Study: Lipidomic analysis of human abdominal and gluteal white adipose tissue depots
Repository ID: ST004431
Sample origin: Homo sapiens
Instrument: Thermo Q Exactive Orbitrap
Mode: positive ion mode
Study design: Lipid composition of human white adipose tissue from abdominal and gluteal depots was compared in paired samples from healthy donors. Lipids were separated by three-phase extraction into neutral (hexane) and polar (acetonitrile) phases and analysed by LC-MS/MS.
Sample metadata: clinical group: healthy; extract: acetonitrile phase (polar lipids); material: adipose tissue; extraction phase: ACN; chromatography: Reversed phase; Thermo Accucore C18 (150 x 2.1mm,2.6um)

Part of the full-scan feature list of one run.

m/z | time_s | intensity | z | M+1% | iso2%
375.8450 | 296 | 4.8e4 | - | - | -
548.3953 | 299 | 3.3e5 | 3 | 78 | -
334.3113 | 299 | 3.2e5 | - | - | -
813.5757 | 299 | 3.1e5 | 2 | 72 | -
788.6112 | 299 | 1.6e5 | 1 | 38 | -
363.2527 | 299 | 8.1e4 | - | - | -
337.2168 | 299 | 6.3e4 | - | - | -
830.5545 | 302 | 3.9e5 | - | - | -
791.5620 | 302 | 3.5e5 | 2 | 83 | -
533.7196 | 302 | 3.1e5 | 3 | 91 | -
399.3589 | 302 | 1.0e5 | - | - | -
317.1158 | 302 | 7.5e4 | - | - | -
340.3946 | 304 | 4.5e5 | 1 | 23 | -
769.5487 | 304 | 4.2e5 | 2 | 106 | -
519.0441 | 304 | 2.5e5 | 3 | 96 | -
532.4020 | 304 | 1.8e5 | - | - | -
408.3099 | 304 | 1.6e5 | - | - | -
744.5850 | 304 | 1.3e5 | - | - | -
431.3849 | 304 | 1.3e5 | - | - | -
466.4119 | 304 | 7.9e4 | - | - | -
373.3225 | 304 | 7.3e4 | - | - | -
458.4216 | 307 | 2.3e5 | 1 | 35 | -
504.7031 | 307 | 1.4e5 | - | - | -
447.2235 | 307 | 1.4e5 | - | - | -
515.2112 | 307 | 8.6e4 | - | - | -
464.2143 | 307 | 6.3e4 | - | - | -
499.1857 | 307 | 6.0e4 | - | - | -
379.2358 | 310 | 2.8e5 | - | - | -
700.5586 | 310 | 1.5e5 | - | - | -
354.8953 | 310 | 5.2e4 | - | - | -
444.4422 | 312 | 1.5e5 | - | - | -
510.3933 | 312 | 1.3e5 | - | - | -
353.2692 | 312 | 7.6e4 | - | - | -
395.3892 | 312 | 7.4e4 | - | - | -
372.0669 | 312 | 5.6e4 | - | - | -
311.2569 | 312 | 5.4e4 | - | - | -
656.5312 | 315 | 1.6e5 | - | - | -
678.4727 | 315 | 1.2e5 | - | - | -
317.3056 | 315 | 1.0e5 | - | - | -
374.0640 | 315 | 6.4e4 | - | - | -
448.3221 | 318 | 4.9e5 | - | - | -
518.4064 | 318 | 9.9e4 | - | - | -
298.2464 | 318 | 4.8e4 | - | - | -
565.4060 | 320 | 3.6e5 | - | - | -
640.8960 | 320 | 2.0e5 | - | - | -
612.5054 | 320 | 1.6e5 | - | - | -
334.8765 | 320 | 6.2e4 | - | - | -
304.1550 | 320 | 5.2e4 | - | - | -
336.1293 | 323 | 6.3e4 | - | - | -
337.2362 | 323 | 6.1e4 | - | - | -
483.3448 | 325 | 3.7e5 | - | - | -
481.8746 | 325 | 2.4e5 | 2 | 69 | -
568.4793 | 325 | 1.8e5 | - | - | -
279.1808 | 325 | 6.2e4 | - | - | -
504.3892 | 328 | 1.9e5 | 2 | 42 | -
566.4104 | 328 | 1.7e5 | - | - | -
641.3978 | 328 | 8.5e4 | - | - | -
1168.8542 | 328 | 7.0e4 | - | - | -
480.3694 | 328 | 6.8e4 | - | - | -
420.2779 | 328 | 6.2e4 | - | - | -
453.3988 | 328 | 5.9e4 | - | - | -
261.1119 | 328 | 5.3e4 | - | - | -
401.3423 | 331 | 4.3e5 | - | - | -
423.3287 | 331 | 3.3e5 | - | - | -
317.8862 | 331 | 1.1e5 | - | - | -
950.6370 | 333 | 3.3e5 | - | - | -
524.4534 | 333 | 1.9e5 | - | - | -
1124.8269 | 333 | 1.2e5 | 1 | 48 | -
560.8734 | 333 | 7.7e4 | - | - | -
798.5978 | 333 | 7.4e4 | - | - | -
443.8332 | 333 | 6.2e4 | - | - | -
454.2937 | 336 | 3.3e5 | 1 | 31 | -
640.3946 | 336 | 2.8e5 | - | - | -
503.8881 | 336 | 2.8e5 | 1 | 29 | -
450.3589 | 336 | 2.0e5 | - | - | -
1080.8005 | 336 | 1.3e5 | 1 | 63 | -
480.4274 | 339 | 2.4e5 | - | - | -
261.1492 | 339 | 1.3e5 | - | - | -
436.3119 | 339 | 6.6e4 | - | - | -
370.1291 | 339 | 6.1e4 | - | - | -
774.4915 | 341 | 5.0e5 | 1 | 56 | -
357.1478 | 341 | 4.0e5 | - | - | -
816.5747 | 341 | 3.9e5 | 1 | 47 | -
840.6577 | 341 | 3.8e5 | - | - | -
812.5433 | 341 | 3.5e5 | - | - | -
266.1732 | 341 | 3.5e5 | - | - | -
371.1635 | 341 | 3.2e5 | - | - | -
425.1354 | 341 | 2.2e5 | - | - | -
1036.7741 | 341 | 2.1e5 | 1 | 55 | -
343.1322 | 341 | 2.1e5 | - | - | -
439.1513 | 341 | 1.8e5 | - | - | -
659.2889 | 341 | 1.6e5 | - | - | -
385.1790 | 341 | 1.4e5 | - | - | -
310.3110 | 341 | 1.2e5 | - | - | -
507.3675 | 341 | 1.1e5 | - | - | -
493.1234 | 341 | 1.1e5 | - | - | -
257.1002 | 341 | 8.5e4 | - | - | -
300.2177 | 341 | 8.0e4 | - | - | -
521.8507 | 341 | 7.9e4 | - | - | -
507.1393 | 341 | 7.6e4 | - | - | -
260.1579 | 341 | 6.9e4 | - | - | -
315.2537 | 341 | 6.7e4 | - | - | -
490.3755 | 341 | 6.5e4 | - | - | -
287.1493 | 341 | 6.1e4 | - | - | -
554.4795 | 344 | 4.3e5 | - | - | -
830.5543 | 344 | 3.9e5 | - | - | -
845.6135 | 344 | 2.7e5 | - | - | -
992.7471 | 344 | 2.7e5 | 1 | 60 | -
814.5603 | 344 | 2.2e5 | 1 | 57 | -
749.4001 | 344 | 2.1e5 | - | - | -
365.2783 | 344 | 1.5e5 | - | - | -
474.3802 | 344 | 1.1e5 | - | - | -
688.4993 | 344 | 9.1e4 | - | - | -
743.5045 | 344 | 7.1e4 | - | - | -
562.8191 | 344 | 6.2e4 | - | - | -
516.3922 | 344 | 6.1e4 | - | - | -
259.1910 | 347 | 4.3e5 | - | - | -
767.3893 | 347 | 2.5e5 | 1 | 43 | -
436.4004 | 347 | 2.1e5 | - | - | -
352.2467 | 347 | 1.4e5 | - | - | -
405.3011 | 347 | 8.4e4 | - | - | -
322.1864 | 347 | 7.2e4 | - | - | -
306.2432 | 347 | 5.7e4 | - | - | -
402.3586 | 349 | 3.5e5 | - | - | -
948.7211 | 349 | 2.8e5 | 1 | 48 | -
783.5759 | 349 | 2.0e5 | - | - | -
488.3591 | 349 | 6.4e4 | - | - | -
513.4193 | 349 | 5.8e4 | - | - | -
477.3158 | 352 | 4.9e5 | - | - | -
904.6950 | 352 | 3.2e5 | 1 | 54 | -
527.5159 | 352 | 3.2e5 | - | - | -
521.3797 | 352 | 2.5e5 | - | - | -
492.8855 | 352 | 1.2e5 | - | - | -
448.3362 | 352 | 1.2e5 | - | - | -
561.3650 | 352 | 1.2e5 | - | - | -
519.3604 | 352 | 1.1e5 | - | - | -
546.8325 | 352 | 5.4e4 | - | - | -
461.3645 | 355 | 4.5e5 | 2 | 42 | -
860.6688 | 355 | 3.9e5 | 1 | 51 | -
823.6051 | 355 | 2.4e5 | - | - | -
829.6183 | 355 | 2.3e5 | 1 | 54 | -
412.3065 | 355 | 2.0e5 | 2 | 70 | -
482.2888 | 355 | 1.4e5 | - | - | -
375.3476 | 355 | 8.0e4 | - | - | -
480.1758 | 355 | 5.6e4 | - | - | -
298.3111 | 357 | 2.1e5 | - | - | -
824.6630 | 357 | 1.6e5 | 1 | 61 | -
392.3743 | 357 | 1.5e5 | - | - | -
426.3233 | 357 | 8.0e4 | - | - | -
427.2825 | 357 | 7.1e4 | - | - | -
464.8959 | 357 | 6.4e4 | - | - | -
419.3320 | 360 | 9.6e4 | - | - | -
490.3463 | 360 | 7.5e4 | - | - | -
270.2150 | 360 | 6.3e4 | - | - | -
257.1372 | 360 | 5.5e4 | - | - | -
816.6422 | 362 | 3.6e5 | 1 | 53 | -
505.3651 | 362 | 3.0e5 | 1 | 21 | -
362.3427 | 362 | 2.6e5 | - | - | -
478.1793 | 362 | 2.5e5 | 1 | 36 | -
461.8304 | 362 | 6.8e4 | - | - | -
336.3268 | 365 | 1.9e5 | - | - | -
672.5049 | 365 | 7.5e4 | - | - | -
772.6163 | 368 | 3.7e5 | 1 | 45 | -
427.2658 | 368 | 1.0e5 | - | - | -
553.8966 | 368 | 7.4e4 | - | - | -
514.3771 | 368 | 5.6e4 | - | - | -
538.1462 | 370 | 9.1e4 | - | - | -
732.3946 | 370 | 8.3e4 | - | - | -
301.9011 | 370 | 4.7e4 | - | - | -
481.2854 | 373 | 4.0e5 | - | - | -
728.5897 | 373 | 4.0e5 | 1 | 40 | -
351.1001 | 373 | 1.5e5 | - | - | -
497.2594 | 373 | 1.1e5 | - | - | -
417.3474 | 373 | 5.4e4 | - | - | -
499.3057 | 376 | 1.0e5 | - | - | -
376.3154 | 378 | 4.8e5 | 2 | 41 | -
747.3636 | 378 | 8.2e4 | - | - | -
454.4632 | 378 | 7.0e4 | - | - | -
317.1157 | 378 | 5.9e4 | - | - | -
437.4363 | 378 | 5.9e4 | - | - | -
684.5637 | 381 | 3.4e5 | 1 | 35 | -
707.5952 | 381 | 3.2e5 | 1 | 48 | -
751.6213 | 381 | 2.0e5 | 1 | 46 | -
359.2056 | 381 | 7.6e4 | - | - | -
385.1551 | 381 | 4.8e4 | - | - | -
457.2726 | 384 | 4.0e5 | 1 | 30 | -
731.3896 | 384 | 2.4e5 | - | - | -
421.3227 | 384 | 5.9e4 | - | - | -
586.5422 | 384 | 4.5e4 | - | - | -
822.4838 | 386 | 4.2e5 | - | - | -
801.5538 | 386 | 4.0e5 | - | - | -
640.5371 | 386 | 3.2e5 | 1 | 42 | -
311.9297 | 386 | 1.0e5 | - | - | -
743.5031 | 386 | 7.8e4 | - | - | -
661.4671 | 386 | 6.3e4 | - | - | -
395.2890 | 386 | 5.8e4 | - | - | -
709.8265 | 386 | 4.3e4 | - | - | -
741.4942 | 389 | 3.6e5 | - | - | -
606.3334 | 389 | 3.6e5 | - | - | -
716.4024 | 389 | 3.6e5 | 1 | 67 | -
